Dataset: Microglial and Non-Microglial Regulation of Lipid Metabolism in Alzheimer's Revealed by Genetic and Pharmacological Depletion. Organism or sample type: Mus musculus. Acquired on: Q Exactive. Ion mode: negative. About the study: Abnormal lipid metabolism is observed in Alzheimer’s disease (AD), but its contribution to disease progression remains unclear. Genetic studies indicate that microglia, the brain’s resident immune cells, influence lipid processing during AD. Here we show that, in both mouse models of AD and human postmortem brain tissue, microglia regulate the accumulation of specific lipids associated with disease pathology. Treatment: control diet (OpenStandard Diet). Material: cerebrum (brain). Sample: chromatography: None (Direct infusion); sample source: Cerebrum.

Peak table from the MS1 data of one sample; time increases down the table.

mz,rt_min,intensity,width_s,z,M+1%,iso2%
754.938,0.90,1.6e4,11,-,-,-
797.437,0.90,1.5e4,2,-,-,-
598.494,0.90,1.5e4,3,-,-,-
818.580,0.90,1.4e4,4,-,-,-
779.576,0.90,1.4e4,10,-,-,-
846.556,0.90,1.3e4,10,-,-,-
792.356,0.90,1.1e4,5,-,-,-
621.338,0.91,1.3e4,3,-,-,-
552.972,0.94,1.3e4,5,-,-,-
749.492,0.95,4.0e4,3,-,-,-
758.531,0.95,3.5e4,3,-,-,-
602.316,0.95,3.1e4,3,-,-,-
724.430,0.95,3.1e4,3,-,-,-
806.528,0.95,2.8e4,2,-,-,-
817.577,0.96,4.0e4,3,-,-,-
750.497,0.96,4.0e4,2,-,-,-
780.515,0.96,4.0e4,3,-,-,-
809.934,0.96,3.6e4,3,-,-,-
761.993,0.96,3.4e4,3,-,-,-
942.805,0.96,3.3e4,4,-,-,-
748.483,0.96,3.2e4,2,-,-,-
728.008,0.96,3.2e4,4,-,-,-
553.184,0.96,3.1e4,3,-,-,-
680.361,0.96,2.7e4,3,-,-,-
653.305,0.96,2.7e4,4,-,-,-
802.557,0.96,2.6e4,3,-,-,-
886.603,0.96,2.6e4,3,-,-,-
591.949,0.96,2.4e4,4,-,-,-
796.445,0.96,2.3e4,4,-,-,-
767.935,0.96,2.3e4,3,-,-,-
713.270,0.96,2.3e4,4,-,-,-
747.977,0.96,2.2e4,3,-,-,-
662.431,0.96,1.8e4,5,-,-,-
659.275,0.96,1.7e4,5,-,-,-
602.507,0.96,1.6e4,8,-,-,-
933.920,0.96,1.6e4,6,-,-,-
772.985,0.96,1.6e4,6,-,-,-
911.554,0.96,1.6e4,4,-,-,-
551.953,0.96,1.4e4,5,-,-,-
670.956,0.96,1.3e4,6,-,-,-
610.955,0.96,1.3e4,8,-,-,-
575.955,0.96,1.2e4,4,-,-,-
608.950,0.97,3.9e4,3,-,-,-
798.482,0.97,2.4e4,4,-,-,-
668.961,0.97,2.2e4,8,-,-,-
718.957,0.97,1.6e4,10,-,-,-
784.483,0.97,1.5e4,6,-,-,-
661.544,0.97,1.2e4,5,-,-,-
595.231,0.97,1.2e4,3,-,-,-
736.948,0.97,1.1e4,4,-,-,-
836.615,0.98,1.9e4,4,-,-,-
610.449,1.02,4.0e4,8,-,-,-
821.514,1.02,3.5e4,8,-,-,-
576.446,1.02,3.4e4,7,-,-,-
713.491,1.02,3.2e4,8,-,-,-
812.535,1.02,3.1e4,4,-,-,-
708.934,1.02,3.0e4,11,-,-,-
683.468,1.02,2.9e4,8,-,-,-
841.927,1.02,2.6e4,9,-,-,-
760.484,1.02,2.6e4,8,-,-,-
747.477,1.02,2.4e4,7,-,-,-
626.443,1.02,2.3e4,19,-,-,-
723.977,1.02,2.2e4,6,-,-,-
746.486,1.02,2.1e4,12,-,-,-
743.539,1.02,1.9e4,2,-,-,-
809.428,1.02,1.9e4,3,-,-,-
866.544,1.02,1.9e4,8,-,-,-
801.544,1.02,1.8e4,7,-,-,-
942.419,1.02,1.7e4,5,-,-,-
879.497,1.03,3.8e4,8,-,-,-
601.950,1.03,1.9e4,4,-,-,-
577.439,1.03,1.9e4,11,-,-,-
800.497,1.03,1.5e4,4,-,-,-
560.452,1.04,4.0e4,8,-,-,-
941.917,1.04,3.8e4,9,-,-,-
926.424,1.04,2.7e4,7,-,-,-
619.398,1.04,2.1e4,6,-,-,-
864.566,1.04,2.0e4,8,-,-,-
587.304,1.04,1.5e4,14,-,-,-
602.316,1.05,3.8e4,7,-,-,-
685.500,1.05,3.7e4,8,-,-,-
724.447,1.05,3.7e4,8,-,-,-
991.913,1.05,3.6e4,7,-,-,-
863.608,1.05,3.1e4,11,-,-,-
669.456,1.05,2.9e4,12,-,-,-
628.369,1.05,2.8e4,8,-,-,-
676.440,1.05,2.8e4,11,-,-,-
807.548,1.05,2.6e4,6,-,-,-
575.955,1.05,2.5e4,5,-,-,-
792.527,1.05,2.4e4,12,-,-,-
585.362,1.05,2.3e4,4,-,-,-
601.513,1.05,2.2e4,13,-,-,-
789.525,1.05,2.1e4,12,-,-,-
836.575,1.05,2.1e4,9,-,-,-
774.935,1.05,2.1e4,14,-,-,-
571.346,1.05,1.9e4,4,-,-,-
852.572,1.05,1.9e4,16,-,-,-
734.939,1.05,1.9e4,8,-,-,-
976.420,1.05,1.9e4,13,-,-,-
909.926,1.05,1.9e4,9,-,-,-
